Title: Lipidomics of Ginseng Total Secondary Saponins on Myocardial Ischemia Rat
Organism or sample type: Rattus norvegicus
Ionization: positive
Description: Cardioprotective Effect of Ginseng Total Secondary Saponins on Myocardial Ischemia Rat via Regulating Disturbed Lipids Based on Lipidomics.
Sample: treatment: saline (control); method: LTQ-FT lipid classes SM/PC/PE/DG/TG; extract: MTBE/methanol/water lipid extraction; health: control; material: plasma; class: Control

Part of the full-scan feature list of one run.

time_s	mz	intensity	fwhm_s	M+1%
914	701.493	1.4e5	22	-
914	704.634	7.2e4	5	66
914	927.741	5.2e4	12	-
914	815.581	4.8e4	18	-
918	922.786	1.3e6	17	-
918	666.618	2.5e5	4	48
918	948.802	2.2e5	11	67
918	877.725	6.5e4	16	80
919	974.820	4.7e4	5	-
920	872.648	2.7e4	8	-
921	820.739	8.8e4	9	-
921	910.787	2.6e4	5	-
922	872.770	5.6e6	9	59
922	846.755	6.1e5	11	55
922	436.385	1.3e5	8	51
922	575.504	7.6e4	10	-
923	898.785	1.7e6	6	62
924	950.804	7.4e4	12	-
924	872.700	3.7e4	10	-
924	872.664	2.5e4	7	-
925	899.750	5.5e4	4	-
929	718.649	6.0e4	6	55
931	950.818	1.1e5	9	65
934	834.755	7.4e4	7	60
936	860.770	1.3e5	8	56
937	886.786	9.2e4	9	57
937	976.816	2.1e4	16	-
937	924.841	1.2e4	8	-
938	900.792	1.6e5	10	-
938	949.797	6.6e4	8	41
939	929.757	3.0e4	16	-
940	924.801	5.9e5	17	59
940	975.813	3.9e4	9	-
940	903.742	3.7e4	13	71
940	919.715	2.2e4	11	72
940	899.750	1.7e4	8	-
940	898.829	1.1e4	6	-
942	920.770	1.3e4	7	-
944	718.537	1.5e4	4	-
945	702.497	4.8e4	9	-
945	566.427	1.8e4	6	-
948	809.621	1.6e4	3	-
951	848.770	1.2e6	11	52
951	877.796	1.9e5	7	-
951	926.800	1.5e5	10	-
951	874.749	1.4e5	11	55
951	437.894	6.2e4	10	-
951	895.715	4.6e4	4	-
951	874.707	4.2e4	9	-
951	851.781	3.4e4	8	-
951	875.728	3.1e4	12	-
951	899.778	3.8e4	12	-
951	874.717	3.1e4	6	-
952	822.755	6.3e4	12	-
953	874.785	4.7e6	11	63
953	902.808	2.0e5	10	-
953	850.777	2.0e5	9	-
953	437.392	1.2e5	10	-
953	900.762	3.6e4	12	-
953	875.037	2.6e4	12	-
955	874.863	3.3e4	10	87
957	900.801	1.1e6	10	60
957	879.741	8.0e4	15	54
957	927.802	4.9e4	9	-
957	815.581	4.5e4	5	-
957	895.714	3.0e4	5	-
957	901.766	2.9e4	5	-
959	876.756	1.7e4	5	-
960	873.775	2.2e4	8	-
962	702.497	4.4e4	31	-
962	872.771	3.6e4	11	-
963	952.833	4.9e4	11	60
963	680.515	4.1e4	27	-
963	896.770	1.2e4	19	-
969	862.786	1.0e5	10	58
969	888.801	1.0e5	10	53
969	836.771	4.2e4	10	63
969	810.754	2.9e4	9	50
969	932.775	1.3e4	7	-
969	906.760	1.0e4	9	-
970	914.817	2.8e4	8	61
970	903.810	1.1e4	9	-
971	926.817	1.8e5	19	64
971	921.729	1.3e4	7	-
973	718.537	1.5e4	18	-
974	947.747	9.6e3	8	-
975	920.771	1.1e4	9	-
979	934.858	1.6e4	9	71
981	696.538	8.9e3	13	-
982	588.410	1.3e4	3	-
984	929.836	7.0e4	13	-
986	824.770	8.0e4	10	-
986	850.786	4.1e5	11	63
986	928.832	1.1e5	11	-
986	954.831	2.9e4	7	-
986	930.838	2.9e4	8	-
986	577.518	2.8e4	9	-
987	809.622	1.7e4	5	-
987	902.778	1.5e4	12	-
988	876.801	1.4e6	10	62
